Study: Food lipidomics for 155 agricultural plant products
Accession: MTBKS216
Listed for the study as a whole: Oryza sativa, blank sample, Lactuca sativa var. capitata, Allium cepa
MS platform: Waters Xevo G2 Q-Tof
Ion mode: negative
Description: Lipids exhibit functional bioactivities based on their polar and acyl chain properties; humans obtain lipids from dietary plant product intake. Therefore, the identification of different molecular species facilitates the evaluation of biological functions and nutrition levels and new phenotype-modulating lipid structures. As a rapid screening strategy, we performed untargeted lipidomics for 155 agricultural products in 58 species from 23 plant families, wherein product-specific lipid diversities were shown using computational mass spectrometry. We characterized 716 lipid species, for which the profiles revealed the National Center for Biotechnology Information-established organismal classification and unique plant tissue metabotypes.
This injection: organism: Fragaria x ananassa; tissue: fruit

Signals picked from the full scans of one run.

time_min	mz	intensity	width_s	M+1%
7.60	167.878	1.4e2	1	-
7.60	485.296	1.1e2	3	-
7.60	146.965	2.3e2	2	-
7.60	672.465	2.1e2	3	-
7.60	699.505	1.2e2	4	-
7.63	693.448	1.9e2	5	-
7.63	243.901	1.7e2	5	-
7.63	293.176	8.6e1	1	-
7.64	142.888	2.5e2	2	-
7.64	144.879	4.5e2	2	-
7.64	299.204	3.3e2	4	-
7.64	115.918	2.4e2	2	-
7.64	320.719	1.9e2	3	-
7.64	759.469	9.6e1	2	-
7.64	286.745	8.6e1	2	-
7.65	150.065	1.6e2	2	-
7.65	191.021	9.4e1	2	-
7.65	672.477	1.2e2	2	-
7.65	691.428	1.1e2	3	-
7.66	111.007	9.9e1	2	-
7.67	162.838	1.2e2	4	-
7.67	174.953	1.2e2	1	-
7.67	694.454	9.9e1	4	-
7.68	137.035	1.3e2	2	-
7.68	699.506	1.2e2	1	-
7.68	912.698	3.9e2	1	-
7.68	697.475	2.8e2	1	-
7.68	115.003	2.6e2	2	-
7.68	299.200	3.5e2	2	-
7.68	669.449	2.7e2	7	-
7.68	177.914	1.6e2	3	-
7.69	671.459	2.5e2	3	-
7.69	187.941	2.0e2	2	-
7.69	157.929	4.6e2	2	-
7.69	140.036	1.4e2	2	-
7.70	911.704	4.1e2	1	-
7.70	913.699	3.3e2	3	-
7.70	201.959	9.6e1	1	-
7.70	195.812	3.4e2	2	-
7.70	123.053	1.2e2	1	-
